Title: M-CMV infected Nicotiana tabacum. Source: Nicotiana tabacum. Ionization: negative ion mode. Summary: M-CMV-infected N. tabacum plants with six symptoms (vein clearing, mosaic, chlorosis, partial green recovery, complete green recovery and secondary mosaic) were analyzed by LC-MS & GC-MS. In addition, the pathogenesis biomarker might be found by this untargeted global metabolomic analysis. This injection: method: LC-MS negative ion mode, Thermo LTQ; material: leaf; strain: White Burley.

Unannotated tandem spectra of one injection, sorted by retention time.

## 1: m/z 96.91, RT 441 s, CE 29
m/z=52.75; relInt=3
m/z=96.65; relInt=100

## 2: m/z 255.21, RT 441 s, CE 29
m/z=191.92; relInt=9
m/z=193.91; relInt=7
m/z=197.86; relInt=6
m/z=209.21; relInt=7
m/z=210.82; relInt=7
m/z=228.89; relInt=8
m/z=232.12; relInt=9
m/z=235.82; relInt=7
m/z=237.09; relInt=52
m/z=240.97; relInt=11
m/z=242.07; relInt=29
m/z=243.16; relInt=15
m/z=245.94; relInt=6
m/z=255.19; relInt=100

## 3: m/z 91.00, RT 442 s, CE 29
m/z=70.59; relInt=1
m/z=88.82; relInt=3
m/z=90.70; relInt=100

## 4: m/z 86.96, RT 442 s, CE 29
m/z=85.78; relInt=9
m/z=86.74; relInt=100

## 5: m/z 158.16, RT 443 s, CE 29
m/z=96.97; relInt=1
m/z=110.90; relInt=1
m/z=112.77; relInt=3
m/z=113.82; relInt=1
m/z=128.94; relInt=1
m/z=138.98; relInt=3
m/z=140.08; relInt=1
m/z=140.93; relInt=1
m/z=157.96; relInt=100

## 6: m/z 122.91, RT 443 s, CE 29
m/z=59.84; relInt=6
m/z=77.79; relInt=12
m/z=104.01; relInt=14
m/z=104.95; relInt=12
m/z=122.90; relInt=100

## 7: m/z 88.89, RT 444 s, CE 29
m/z=58.94; relInt=1
m/z=88.74; relInt=100

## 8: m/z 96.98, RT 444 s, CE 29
m/z=52.75; relInt=3
m/z=96.68; relInt=100

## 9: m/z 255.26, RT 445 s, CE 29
m/z=179.76; relInt=3
m/z=209.95; relInt=4
m/z=211.19; relInt=17
m/z=215.04; relInt=6
m/z=222.81; relInt=3
m/z=224.98; relInt=11
m/z=234.29; relInt=7
m/z=235.85; relInt=5
m/z=237.21; relInt=12
m/z=238.05; relInt=9
m/z=241.85; relInt=15
m/z=243.14; relInt=9
m/z=246.61; relInt=6
m/z=255.21; relInt=100

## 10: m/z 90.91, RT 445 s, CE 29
m/z=71.89; relInt=1
m/z=88.82; relInt=1
m/z=90.77; relInt=100

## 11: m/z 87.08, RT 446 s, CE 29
m/z=85.76; relInt=7
m/z=86.65; relInt=100

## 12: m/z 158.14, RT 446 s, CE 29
m/z=96.91; relInt=1
m/z=112.81; relInt=3
m/z=113.86; relInt=1
m/z=114.91; relInt=1
m/z=115.93; relInt=1
m/z=139.01; relInt=3
m/z=140.00; relInt=1
m/z=141.02; relInt=1
m/z=157.95; relInt=100

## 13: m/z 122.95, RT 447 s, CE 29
m/z=59.56; relInt=3
m/z=77.92; relInt=11
m/z=78.91; relInt=3
m/z=92.87; relInt=3
m/z=102.72; relInt=4
m/z=103.74; relInt=8
m/z=104.87; relInt=21
m/z=122.86; relInt=100

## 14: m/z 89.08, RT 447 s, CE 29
m/z=58.90; relInt=1
m/z=88.75; relInt=100

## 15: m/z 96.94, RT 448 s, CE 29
m/z=52.74; relInt=3
m/z=96.71; relInt=100

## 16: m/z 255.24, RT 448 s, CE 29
m/z=175.16; relInt=3
m/z=192.04; relInt=15
m/z=208.87; relInt=11
m/z=209.92; relInt=9
m/z=211.00; relInt=13
m/z=222.03; relInt=3
m/z=223.58; relInt=3
m/z=233.34; relInt=5
m/z=237.12; relInt=33
m/z=241.49; relInt=12
m/z=242.90; relInt=11
m/z=245.57; relInt=17
m/z=246.62; relInt=7
m/z=255.27; relInt=100

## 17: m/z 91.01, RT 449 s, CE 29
m/z=89.41; relInt=8
m/z=90.71; relInt=100

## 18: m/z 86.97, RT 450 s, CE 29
m/z=85.92; relInt=9
m/z=86.80; relInt=100

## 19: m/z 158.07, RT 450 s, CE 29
m/z=96.90; relInt=1
m/z=110.97; relInt=1
m/z=112.11; relInt=1
m/z=112.90; relInt=3
m/z=113.86; relInt=1
m/z=138.97; relInt=2
m/z=141.07; relInt=1
m/z=158.05; relInt=100
